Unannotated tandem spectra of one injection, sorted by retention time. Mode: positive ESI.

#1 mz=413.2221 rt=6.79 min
<pre>
• (311.1901, 100%)
• (413.2176, 49%)
• (329.1965, 37%)
• (293.1785, 26%)
• (369.8625, 23%)
• (176.0771, 18%)
• (358.3572, 18%)
• (382.8609, 17%)
• (385.2322, 15%)
• (199.0457, 14%)
• (328.8508, 14%)
• (378.8742, 14%)
• (397.1739, 14%)
• (376.8396, 14%)
• (406.0434, 13%)
• (360.9384, 13%)
• (133.0852, 13%)
• (411.3086, 13%)
</pre>

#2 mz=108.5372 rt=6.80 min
<pre>
• (99.5310, 100%)
• (98.5140, 40%)
• (100.5089, 36%)
• (89.5103, 31%)
• (88.0248, 30%)
• (97.5118, 29%)
• (108.5368, 26%)
• (87.0052, 20%)
• (87.5038, 19%)
• (79.2272, 16%)
• (76.6258, 5%)
</pre>

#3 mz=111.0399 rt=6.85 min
<pre>
• (79.0168, 100%)
• (109.0157, 49%)
• (111.0414, 45%)
• (78.0023, 9%)
</pre>

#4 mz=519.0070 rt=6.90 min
<pre>
• (507.5007, 100%)
• (508.0069, 56%)
• (517.3623, 50%)
• (247.9395, 35%)
• (502.5665, 32%)
• (498.4896, 31%)
• (395.4838, 31%)
• (453.9561, 30%)
• (517.2729, 29%)
• (493.0202, 29%)
• (196.0848, 28%)
• (323.0251, 28%)
• (271.9109, 27%)
• (516.3574, 27%)
• (277.1029, 27%)
• (284.1087, 27%)
• (516.5303, 27%)
• (218.1024, 26%)
</pre>

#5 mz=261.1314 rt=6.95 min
<pre>
• (261.1313, 100%)
• (237.0694, 17%)
• (200.9445, 13%)
• (212.9437, 13%)
• (167.0701, 5%)
• (163.1500, 4%)
</pre>

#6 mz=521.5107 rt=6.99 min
<pre>
• (507.4998, 100%)
• (508.0053, 81%)
• (310.9070, 74%)
• (498.4846, 53%)
• (480.4861, 44%)
• (480.5429, 44%)
• (519.0486, 44%)
• (498.9771, 41%)
• (519.8910, 41%)
• (447.2326, 40%)
• (353.8246, 39%)
• (149.1005, 39%)
• (201.0991, 38%)
• (510.5141, 38%)
• (319.1893, 38%)
• (433.9385, 38%)
• (89.0586, 37%)
• (241.1146, 36%)
</pre>

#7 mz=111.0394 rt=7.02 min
<pre>
• (99.5295, 100%)
• (90.5237, 97%)
• (109.0382, 43%)
• (79.5196, 40%)
• (109.5178, 31%)
• (88.0206, 29%)
• (99.5098, 26%)
• (97.0278, 24%)
</pre>

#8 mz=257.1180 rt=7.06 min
<pre>
• (220.0653, 100%)
• (254.0734, 58%)
• (179.0133, 53%)
• (248.1173, 53%)
• (176.9322, 50%)
• (187.0412, 48%)
• (221.0019, 47%)
• (255.1156, 47%)
• (149.1321, 42%)
• (226.0753, 40%)
• (255.0359, 40%)
• (223.1450, 39%)
• (195.0581, 36%)
• (145.0124, 33%)
• (221.0676, 32%)
• (236.0732, 32%)
• (195.1206, 29%)
• (235.1457, 28%)
</pre>

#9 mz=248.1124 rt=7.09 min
<pre>
• (149.0103, 100%)
• (203.1297, 74%)
• (240.1171, 48%)
• (202.0528, 45%)
• (124.0883, 44%)
• (194.1366, 35%)
• (238.0891, 35%)
• (85.1042, 34%)
• (168.0200, 33%)
• (194.9153, 32%)
• (112.9809, 32%)
• (81.0667, 29%)
• (229.1181, 29%)
• (205.0434, 29%)
• (229.9964, 27%)
• (239.2407, 27%)
• (130.9980, 25%)
• (191.9950, 21%)
</pre>

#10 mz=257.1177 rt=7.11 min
<pre>
• (161.1594, 100%)
• (238.0949, 74%)
• (161.9814, 68%)
• (255.1441, 67%)
• (250.0418, 59%)
• (217.0333, 57%)
• (228.0157, 53%)
• (238.0710, 53%)
• (228.0390, 50%)
• (246.1146, 50%)
• (239.0774, 42%)
• (109.1231, 30%)
• (254.8959, 16%)
• (185.7850, 15%)
</pre>

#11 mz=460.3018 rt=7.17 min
<pre>
• (460.3045, 100%)
• (283.2626, 13%)
• (129.0569, 12%)
• (436.8608, 12%)
• (457.3165, 12%)
• (458.3134, 12%)
• (371.1041, 12%)
• (295.1855, 10%)
• (416.2462, 10%)
• (285.1847, 10%)
• (457.3455, 10%)
• (362.8677, 10%)
• (421.2632, 9%)
• (458.3639, 9%)
• (396.8267, 8%)
• (386.2345, 8%)
• (457.8014, 8%)
• (337.1252, 7%)
</pre>

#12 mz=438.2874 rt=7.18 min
<pre>
• (438.2850, 100%)
• (351.9149, 10%)
• (399.7629, 9%)
• (390.8677, 8%)
• (285.2467, 8%)
• (107.0877, 8%)
• (360.3686, 7%)
• (410.8652, 7%)
• (421.1971, 7%)
• (271.9706, 7%)
• (436.2827, 7%)
• (106.0715, 6%)
• (435.7911, 6%)
• (235.9349, 6%)
• (275.8812, 6%)
• (321.3802, 6%)
• (368.8765, 6%)
• (403.1562, 6%)
</pre>

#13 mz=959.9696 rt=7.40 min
<pre>
• (959.9736, 100%)
• (908.7173, 25%)
• (277.1011, 24%)
• (546.6810, 23%)
• (884.8753, 19%)
• (957.5156, 18%)
• (398.0779, 18%)
• (293.1620, 18%)
• (510.7418, 18%)
• (922.5119, 17%)
• (816.4392, 17%)
• (911.8397, 16%)
• (890.6026, 16%)
• (921.1855, 16%)
• (351.3377, 15%)
• (306.9026, 15%)
• (649.1644, 14%)
• (859.1131, 14%)
</pre>

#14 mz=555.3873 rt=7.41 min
<pre>
• (555.3817, 100%)
• (133.0856, 9%)
• (459.3077, 5%)
• (311.2903, 5%)
• (196.9986, 5%)
• (219.0665, 5%)
• (388.8661, 5%)
• (241.0881, 5%)
• (444.8824, 5%)
• (536.7780, 5%)
• (325.1675, 4%)
• (377.8907, 4%)
• (446.8904, 4%)
• (458.8190, 4%)
• (504.3302, 4%)
• (286.8628, 4%)
• (119.0896, 4%)
• (265.1121, 4%)
</pre>

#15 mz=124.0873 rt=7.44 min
<pre>
• (124.0868, 100%)
• (123.9650, 17%)
• (123.0925, 10%)
</pre>

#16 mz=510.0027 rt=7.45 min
<pre>
• (508.0033, 100%)
• (507.4998, 96%)
• (150.9658, 92%)
• (283.1742, 74%)
• (498.1413, 72%)
• (490.2577, 69%)
• (449.7682, 68%)
• (369.2359, 62%)
• (460.8141, 57%)
• (498.5029, 55%)
• (311.2937, 55%)
• (445.8108, 51%)
• (493.8196, 51%)
• (317.9337, 47%)
• (89.0593, 47%)
• (507.4581, 47%)
• (215.9723, 42%)
• (487.0001, 42%)
</pre>

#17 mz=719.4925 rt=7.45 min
<pre>
• (719.4928, 100%)
• (177.1128, 8%)
• (541.9253, 7%)
• (501.7716, 6%)
• (349.1548, 6%)
• (392.1738, 5%)
• (117.0956, 5%)
• (340.3346, 5%)
• (549.7686, 5%)
• (487.8022, 5%)
• (706.1962, 4%)
• (423.8087, 4%)
• (716.1503, 4%)
• (435.2839, 4%)
• (664.7109, 4%)
• (681.4265, 4%)
• (635.2984, 4%)
• (600.0309, 4%)
</pre>

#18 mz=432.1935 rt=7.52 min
<pre>
• (432.1941, 100%)
• (332.0918, 15%)
• (266.0846, 11%)
• (304.0478, 10%)
• (300.0438, 8%)
• (156.9955, 8%)
• (195.1121, 8%)
• (412.2701, 7%)
• (301.0607, 7%)
• (252.0718, 7%)
• (430.2835, 6%)
• (280.0967, 6%)
• (413.7455, 6%)
• (303.0469, 6%)
• (330.0963, 6%)
• (325.1910, 5%)
• (404.1586, 5%)
• (224.0723, 5%)
</pre>

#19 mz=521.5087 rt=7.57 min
<pre>
• (507.4929, 100%)
• (498.4948, 81%)
• (283.2585, 51%)
• (505.2687, 46%)
• (516.5107, 45%)
• (497.7724, 37%)
• (457.3050, 37%)
• (229.9218, 35%)
• (510.0053, 34%)
• (362.8478, 33%)
• (497.9642, 33%)
• (519.2632, 32%)
• (257.8812, 31%)
• (349.8982, 31%)
• (505.3004, 31%)
• (498.9893, 30%)
• (309.9064, 29%)
• (321.8669, 28%)
</pre>

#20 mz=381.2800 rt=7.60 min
<pre>
• (381.2805, 100%)
• (331.2136, 13%)
• (300.2343, 11%)
• (320.1422, 8%)
• (335.8851, 7%)
• (307.1007, 7%)
• (365.1596, 6%)
• (222.9339, 6%)
• (379.2956, 5%)
• (377.2481, 5%)
• (326.8004, 5%)
• (353.1826, 2%)
</pre>

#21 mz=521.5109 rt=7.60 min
<pre>
• (283.2633, 100%)
• (507.5051, 31%)
• (508.0002, 23%)
• (412.8604, 15%)
• (284.2677, 15%)
• (519.0206, 14%)
• (498.4860, 13%)
• (93.0715, 13%)
• (417.3672, 13%)
• (376.8205, 13%)
• (519.3136, 12%)
• (424.4740, 12%)
• (306.8599, 12%)
• (436.3364, 12%)
• (285.2679, 11%)
• (277.9499, 11%)
• (330.9529, 10%)
• (488.8169, 10%)
</pre>

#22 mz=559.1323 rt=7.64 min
<pre>
• (559.1400, 100%)
• (354.8921, 29%)
• (183.1004, 25%)
• (189.0460, 24%)
• (512.4425, 22%)
• (344.8427, 21%)
• (544.1481, 21%)
• (118.0964, 20%)
• (557.3743, 20%)
• (491.2967, 19%)
• (384.8057, 18%)
• (176.9997, 18%)
• (490.3797, 18%)
• (529.3787, 18%)
• (282.1264, 18%)
• (221.2212, 16%)
• (233.1786, 16%)
• (551.3721, 16%)
</pre>

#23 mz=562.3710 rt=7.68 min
<pre>
• (562.3689, 100%)
• (559.3521, 7%)
• (559.8612, 4%)
• (311.3060, 4%)
• (560.3482, 3%)
• (177.1128, 3%)
• (308.9008, 3%)
• (470.8266, 3%)
• (349.8999, 2%)
• (264.9071, 2%)
• (275.1350, 2%)
• (482.9937, 2%)
• (309.2746, 2%)
• (559.4243, 2%)
• (527.1793, 2%)
• (559.2979, 2%)
• (543.0943, 2%)
• (305.1519, 2%)
</pre>

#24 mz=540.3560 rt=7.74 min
<pre>
• (540.3622, 100%)
• (453.9563, 59%)
• (537.8901, 57%)
• (370.7995, 42%)
• (238.9327, 41%)
• (89.0590, 39%)
• (316.8457, 36%)
• (431.9519, 36%)
• (287.1339, 32%)
• (261.9702, 32%)
• (480.9536, 28%)
• (505.9068, 28%)
• (355.2560, 26%)
• (311.2873, 21%)
• (537.3668, 21%)
• (204.0001, 10%)
</pre>

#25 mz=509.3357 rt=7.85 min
<pre>
• (509.3428, 100%)
• (311.2899, 98%)
• (507.4991, 39%)
• (207.1131, 35%)
• (429.2638, 33%)
• (454.9147, 28%)
• (499.1037, 28%)
• (498.9963, 27%)
• (506.8016, 24%)
• (165.1265, 21%)
• (443.3417, 21%)
• (313.3031, 21%)
• (446.8119, 21%)
• (507.3539, 21%)
• (462.7774, 20%)
• (392.8178, 18%)
• (401.3238, 17%)
• (461.8067, 17%)
</pre>

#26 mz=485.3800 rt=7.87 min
<pre>
• (485.3816, 100%)
• (409.5003, 5%)
• (361.8032, 4%)
• (234.9397, 3%)
• (206.0174, 3%)
• (303.3021, 3%)
• (270.1031, 3%)
• (481.2529, 2%)
• (483.3837, 2%)
• (311.2997, 2%)
• (422.1783, 2%)
• (174.0256, 2%)
• (302.7256, 1%)
• (420.8100, 1%)
• (254.0857, 1%)
• (342.8869, 1%)
</pre>

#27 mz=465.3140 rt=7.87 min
<pre>
• (465.3101, 100%)
• (277.7058, 24%)
• (109.1036, 20%)
• (462.8076, 20%)
• (429.8666, 19%)
• (139.0744, 19%)
• (463.2785, 18%)
• (152.0605, 18%)
• (370.8440, 18%)
• (285.2214, 16%)
• (305.9399, 14%)
• (420.8283, 13%)
• (463.3437, 13%)
• (386.2568, 13%)
• (151.1133, 12%)
• (399.4719, 12%)
• (309.2739, 11%)
• (241.2019, 10%)
</pre>

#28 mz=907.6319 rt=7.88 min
<pre>
• (907.6305, 100%)
• (233.0719, 5%)
• (855.5539, 5%)
• (895.6180, 5%)
• (903.8090, 5%)
• (81.0325, 5%)
• (898.4100, 4%)
• (796.6658, 4%)
• (654.3707, 4%)
• (333.2153, 4%)
• (743.6602, 3%)
• (309.2824, 3%)
• (905.5638, 3%)
• (604.6688, 3%)
• (586.7541, 3%)
• (681.2151, 2%)
• (840.6815, 2%)
• (849.5400, 2%)
</pre>

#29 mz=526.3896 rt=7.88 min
<pre>
• (526.3870, 100%)
• (467.3513, 89%)
• (329.2473, 58%)
• (201.1613, 56%)
• (311.2885, 49%)
• (299.3057, 40%)
• (280.9234, 36%)
• (173.1323, 32%)
• (209.1342, 32%)
• (488.7967, 31%)
• (196.1185, 31%)
• (391.1821, 29%)
• (249.1822, 27%)
• (308.1592, 25%)
• (243.1189, 24%)
• (187.1418, 23%)
• (244.2157, 23%)
• (459.7050, 23%)
</pre>

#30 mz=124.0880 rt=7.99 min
<pre>
• (124.0871, 100%)
• (124.0362, 23%)
• (123.0915, 5%)
• (124.4399, 1%)
</pre>

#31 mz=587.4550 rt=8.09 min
<pre>
• (585.4109, 100%)
• (525.4195, 54%)
• (317.2029, 47%)
• (569.7809, 37%)
• (261.1500, 36%)
• (572.7814, 33%)
• (490.7698, 32%)
• (416.8129, 32%)
• (505.2539, 32%)
• (569.5083, 30%)
• (499.7906, 28%)
• (550.8100, 27%)
• (455.2475, 23%)
• (500.7990, 20%)
• (543.4383, 20%)
• (402.8511, 17%)
• (520.7719, 16%)
• (144.8312, 8%)
</pre>

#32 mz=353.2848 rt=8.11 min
<pre>
• (331.2994, 100%)
• (117.0707, 48%)
• (240.9208, 45%)
• (79.0194, 40%)
• (332.3062, 39%)
• (351.2836, 37%)
• (175.1467, 31%)
• (313.2943, 31%)
• (294.9994, 27%)
• (214.0477, 25%)
• (311.1644, 25%)
• (308.9152, 24%)
• (142.1683, 23%)
</pre>

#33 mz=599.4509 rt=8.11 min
<pre>
• (599.4536, 100%)
• (371.8441, 13%)
• (597.4019, 10%)
• (583.7085, 10%)
• (313.3560, 10%)
• (527.3879, 8%)
• (420.8222, 8%)
• (385.3472, 8%)
• (566.7639, 8%)
• (464.8111, 7%)
• (561.7338, 6%)
• (493.3309, 6%)
• (368.8749, 6%)
• (566.2897, 4%)
• (590.6359, 3%)
• (462.8075, 3%)
• (558.3705, 2%)
• (280.8200, 2%)
</pre>

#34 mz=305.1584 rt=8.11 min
<pre>
• (305.1579, 100%)
• (90.9720, 11%)
• (262.8330, 9%)
• (212.2330, 7%)
• (260.8582, 7%)
• (111.1090, 2%)
</pre>

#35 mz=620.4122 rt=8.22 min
<pre>
• (620.4078, 100%)
• (377.2140, 6%)
• (277.9511, 5%)
• (421.2359, 5%)
• (183.1059, 5%)
• (237.1495, 5%)
• (442.8206, 5%)
• (617.7804, 5%)
• (178.1124, 4%)
• (366.2297, 4%)
• (309.1303, 4%)
• (199.0992, 4%)
• (227.2320, 4%)
• (483.7759, 4%)
• (231.9748, 4%)
• (463.2451, 4%)
• (551.7536, 4%)
• (616.4651, 3%)
</pre>

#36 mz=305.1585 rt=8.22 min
<pre>
• (305.1568, 100%)
• (277.1668, 12%)
• (162.9136, 6%)
• (303.2241, 6%)
• (204.9961, 5%)
</pre>

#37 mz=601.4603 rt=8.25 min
<pre>
• (601.4657, 100%)
• (598.9013, 58%)
• (599.3973, 20%)
• (598.3964, 20%)
• (304.8749, 10%)
• (243.1433, 7%)
• (248.0520, 7%)
• (348.2375, 6%)
• (506.6877, 6%)
• (598.3493, 6%)
• (363.9302, 5%)
• (598.5618, 5%)
• (582.3622, 5%)
• (599.9177, 5%)
• (460.7980, 5%)
• (538.4234, 5%)
• (599.4758, 5%)
• (552.7222, 5%)
</pre>

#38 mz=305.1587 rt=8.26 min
<pre>
• (305.1549, 100%)
• (219.9387, 14%)
• (281.8975, 14%)
• (289.0945, 13%)
• (248.9064, 10%)
• (263.8882, 10%)
• (262.8692, 9%)
• (303.1380, 9%)
• (262.9995, 5%)
• (302.7491, 2%)
</pre>

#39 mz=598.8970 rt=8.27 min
<pre>
• (353.3606, 100%)
• (595.9415, 100%)
• (275.1633, 97%)
• (455.3274, 96%)
• (597.0647, 82%)
• (581.4727, 78%)
• (85.1002, 74%)
• (554.8391, 74%)
• (450.8276, 70%)
• (596.4260, 69%)
• (306.1470, 58%)
• (594.6564, 56%)
• (596.5045, 47%)
• (320.8607, 44%)
• (492.7977, 44%)
• (570.0724, 43%)
• (456.9756, 32%)
• (593.2347, 26%)
</pre>

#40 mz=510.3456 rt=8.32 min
<pre>
• (510.3464, 100%)
• (300.7379, 25%)
• (507.3637, 24%)
• (216.8377, 22%)
• (489.3875, 22%)
• (285.1455, 21%)
• (302.8246, 17%)
• (462.7920, 17%)
• (358.8364, 16%)
• (223.1251, 16%)
• (215.1874, 16%)
• (508.6087, 5%)
• (267.1375, 4%)
• (469.1877, 4%)
</pre>

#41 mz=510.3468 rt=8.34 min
<pre>
• (507.4823, 100%)
• (235.0472, 95%)
• (145.0150, 75%)
• (297.3285, 65%)
• (177.1119, 59%)
• (367.2165, 47%)
• (439.3188, 46%)
• (394.8727, 43%)
• (438.7144, 39%)
• (493.8153, 34%)
• (275.2307, 13%)
• (403.4780, 13%)
• (370.6533, 12%)
</pre>

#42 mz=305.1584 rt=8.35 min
<pre>
• (305.1568, 100%)
• (286.9126, 12%)
• (303.1338, 12%)
• (263.8888, 9%)
• (164.8677, 2%)
</pre>

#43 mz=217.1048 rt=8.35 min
<pre>
• (217.1024, 100%)
• (200.9249, 58%)
• (80.9506, 15%)
• (90.9746, 13%)
• (80.1118, 4%)
• (156.0590, 2%)
</pre>

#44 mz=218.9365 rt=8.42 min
<pre>
• (200.9265, 100%)
• (201.9305, 44%)
• (217.1104, 33%)
• (201.1137, 30%)
• (138.9129, 29%)
• (152.0952, 26%)
</pre>

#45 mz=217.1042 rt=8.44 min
<pre>
• (217.1035, 100%)
• (200.9323, 25%)
• (143.0100, 19%)
• (156.9590, 17%)
</pre>

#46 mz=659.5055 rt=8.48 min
<pre>
• (659.5099, 100%)
• (459.7328, 6%)
• (471.2934, 6%)
• (158.9714, 5%)
• (378.2166, 5%)
• (638.7327, 5%)
• (304.8958, 5%)
• (657.4517, 5%)
• (611.1183, 4%)
• (656.6010, 4%)
• (558.7777, 4%)
• (413.3567, 4%)
• (460.8198, 4%)
• (307.2290, 4%)
• (304.2323, 4%)
• (596.7922, 4%)
• (498.8219, 3%)
• (442.8123, 3%)
</pre>

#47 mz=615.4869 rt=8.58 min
<pre>
• (480.7837, 100%)
• (184.8867, 93%)
• (498.7908, 71%)
• (166.1087, 66%)
• (121.1018, 63%)
• (522.7546, 63%)
• (612.5272, 59%)
• (587.3657, 56%)
• (321.8643, 53%)
• (559.7491, 48%)
• (600.4189, 44%)
• (455.4058, 43%)
• (577.8839, 43%)
• (553.7112, 38%)
• (613.4291, 38%)
• (599.4149, 24%)
• (382.1728, 20%)
</pre>

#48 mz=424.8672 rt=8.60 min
<pre>
• (360.8453, 100%)
• (308.9057, 77%)
• (220.9344, 58%)
• (308.8413, 55%)
• (242.9464, 45%)
• (288.8635, 36%)
• (300.8857, 36%)
• (222.9144, 34%)
• (407.3763, 33%)
• (320.8573, 31%)
• (409.1922, 30%)
• (384.7382, 29%)
• (422.2178, 29%)
• (181.1172, 25%)
• (348.8918, 25%)
• (362.0008, 25%)
• (339.9195, 23%)
• (301.8805, 22%)
</pre>

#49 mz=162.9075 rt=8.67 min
<pre>
• (123.0527, 100%)
• (162.9084, 100%)
• (137.1076, 69%)
• (117.9570, 62%)
</pre>

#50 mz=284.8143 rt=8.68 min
<pre>
• (223.1509, 100%)
• (283.1711, 78%)
• (262.9175, 69%)
• (261.8949, 66%)
• (220.8630, 44%)
• (169.8307, 20%)
• (221.0763, 12%)
</pre>

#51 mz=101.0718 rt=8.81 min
<pre>
• (101.0712, 100%)
• (78.0971, 4%)
</pre>

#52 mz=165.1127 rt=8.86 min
<pre>
• (165.1154, 100%)
• (124.0893, 37%)
</pre>

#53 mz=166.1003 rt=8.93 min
<pre>
• (124.0880, 100%)
• (125.0828, 54%)
</pre>

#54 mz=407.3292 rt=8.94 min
<pre>
• (407.3267, 100%)
• (107.9675, 24%)
• (238.9580, 18%)
• (300.8829, 13%)
• (361.8516, 11%)
• (342.7802, 10%)
• (240.8885, 9%)
• (340.8464, 8%)
• (386.9894, 8%)
• (189.1093, 4%)
</pre>

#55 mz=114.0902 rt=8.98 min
<pre>
• (114.0896, 100%)
• (113.1066, 23%)
</pre>

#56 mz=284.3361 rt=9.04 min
<pre>
• (284.3371, 100%)
• (240.9174, 70%)
• (268.0898, 43%)
• (282.2921, 29%)
• (239.1449, 28%)
• (202.8610, 9%)
</pre>

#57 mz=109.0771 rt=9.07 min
<pre>
• (109.0772, 100%)
• (108.0788, 16%)
</pre>

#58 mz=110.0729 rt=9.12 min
<pre>
• (110.0728, 100%)
• (108.5200, 45%)
</pre>

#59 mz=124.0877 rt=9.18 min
<pre>
• (124.0869, 100%)
• (105.9519, 1%)
</pre>

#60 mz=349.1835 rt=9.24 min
<pre>
• (349.1832, 100%)
• (347.1626, 9%)
• (281.0885, 8%)
• (334.2791, 3%)
</pre>

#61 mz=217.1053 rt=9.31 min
<pre>
• (217.1054, 100%)
• (151.0850, 14%)
• (80.9468, 11%)
</pre>

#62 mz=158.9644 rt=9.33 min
<pre>
• (90.9770, 100%)
• (158.9635, 24%)
</pre>

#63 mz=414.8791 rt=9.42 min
<pre>
• (300.8869, 100%)
• (368.8671, 45%)
• (222.9055, 36%)
• (413.3154, 31%)
• (413.2671, 23%)
• (80.9466, 19%)
• (369.8788, 18%)
• (208.9147, 18%)
• (298.8761, 16%)
• (248.8654, 16%)
• (205.0583, 15%)
• (342.8411, 15%)
• (322.8764, 14%)
• (282.8656, 14%)
• (344.2251, 13%)
• (338.8576, 12%)
• (320.8552, 12%)
• (351.8684, 5%)
</pre>

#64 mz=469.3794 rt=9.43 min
<pre>
• (469.3792, 100%)
• (287.1760, 42%)
• (422.8218, 24%)
• (340.8458, 24%)
• (385.2638, 22%)
• (82.9460, 20%)
• (96.9230, 18%)
• (420.9045, 17%)
• (404.7932, 14%)
• (302.0685, 13%)
• (222.9034, 12%)
• (402.9529, 11%)
• (466.5359, 10%)
• (398.8439, 10%)
• (338.8420, 10%)
• (255.1636, 4%)
</pre>

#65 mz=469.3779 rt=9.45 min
<pre>
• (469.3806, 100%)
• (287.1721, 21%)
• (240.9121, 13%)
• (287.1999, 10%)
• (218.9694, 9%)
• (403.7885, 8%)
• (304.1419, 7%)
• (422.7905, 7%)
• (440.5097, 6%)
• (344.8321, 6%)
• (400.9902, 6%)
• (422.8414, 5%)
• (362.8260, 4%)
• (406.8213, 4%)
• (154.9807, 2%)
</pre>

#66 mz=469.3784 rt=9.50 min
<pre>
• (469.3843, 100%)
• (287.1774, 14%)
• (301.8995, 14%)
• (422.8008, 11%)
• (403.1973, 10%)
• (423.8129, 9%)
• (403.0445, 8%)
• (204.0842, 8%)
• (396.1128, 6%)
• (420.7870, 6%)
• (402.8087, 6%)
• (451.0086, 6%)
• (467.3690, 6%)
• (354.8014, 5%)
• (364.8307, 5%)
• (322.8782, 2%)
</pre>

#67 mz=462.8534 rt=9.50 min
<pre>
• (226.9510, 100%)
• (90.9853, 26%)
• (324.1562, 18%)
• (162.9948, 18%)
• (461.2858, 17%)
• (298.9808, 13%)
• (158.9792, 12%)
• (295.8136, 5%)
• (331.1697, 5%)
• (333.8948, 4%)
</pre>

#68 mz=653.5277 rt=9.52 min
<pre>
• (653.5270, 100%)
• (442.7941, 29%)
• (588.7643, 23%)
• (174.9486, 17%)
• (176.1212, 17%)
• (352.9005, 16%)
• (359.8521, 16%)
• (347.1390, 15%)
• (185.8849, 14%)
• (545.6966, 14%)
• (582.9466, 14%)
• (490.7986, 13%)
• (436.9789, 12%)
• (633.9937, 12%)
• (637.7524, 12%)
• (402.8312, 12%)
• (554.7120, 11%)
• (542.7620, 11%)
</pre>

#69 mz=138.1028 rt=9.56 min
<pre>
• (138.1049, 100%)
• (110.0930, 11%)
</pre>

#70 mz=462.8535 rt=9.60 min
<pre>
• (226.9546, 100%)
• (130.0382, 40%)
• (328.1296, 27%)
• (461.2628, 25%)
• (349.2809, 25%)
• (90.9760, 21%)
• (460.4248, 20%)
• (396.9648, 19%)
• (183.2178, 16%)
• (228.0682, 14%)
• (227.8072, 11%)
• (234.1397, 8%)
• (443.0932, 8%)
• (414.9764, 5%)
</pre>

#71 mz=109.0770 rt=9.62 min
<pre>
• (109.0750, 100%)
• (108.0889, 16%)
• (109.3119, 11%)
• (109.2107, 5%)
</pre>

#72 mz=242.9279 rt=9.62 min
<pre>
• (175.9592, 100%)
• (227.1194, 57%)
• (107.9618, 17%)
</pre>

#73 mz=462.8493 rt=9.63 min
<pre>
• (226.9512, 100%)
• (326.8743, 29%)
• (226.9950, 18%)
• (396.2191, 17%)
• (158.9644, 14%)
• (228.9510, 14%)
• (298.8780, 14%)
• (380.2371, 10%)
</pre>

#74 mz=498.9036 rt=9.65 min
<pre>
• (226.9502, 100%)
• (158.9639, 51%)
• (252.8786, 30%)
• (322.8820, 28%)
• (382.8215, 27%)
• (432.9813, 26%)
• (405.0450, 25%)
• (248.9122, 24%)
• (294.9408, 23%)
• (344.8157, 20%)
• (180.9581, 17%)
• (302.8546, 16%)
• (390.8697, 16%)
• (436.8538, 16%)
• (360.8553, 16%)
• (300.8947, 15%)
• (363.9247, 15%)
• (456.9662, 12%)
</pre>

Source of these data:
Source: Homo sapiens
MS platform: maXis
Method: C18 reverse phase, ESI positive, maXis
Clinical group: healthy
Extract: ethanol-water 1:1
Material: facial skin swab
Study: Shiseido skin samples
Repository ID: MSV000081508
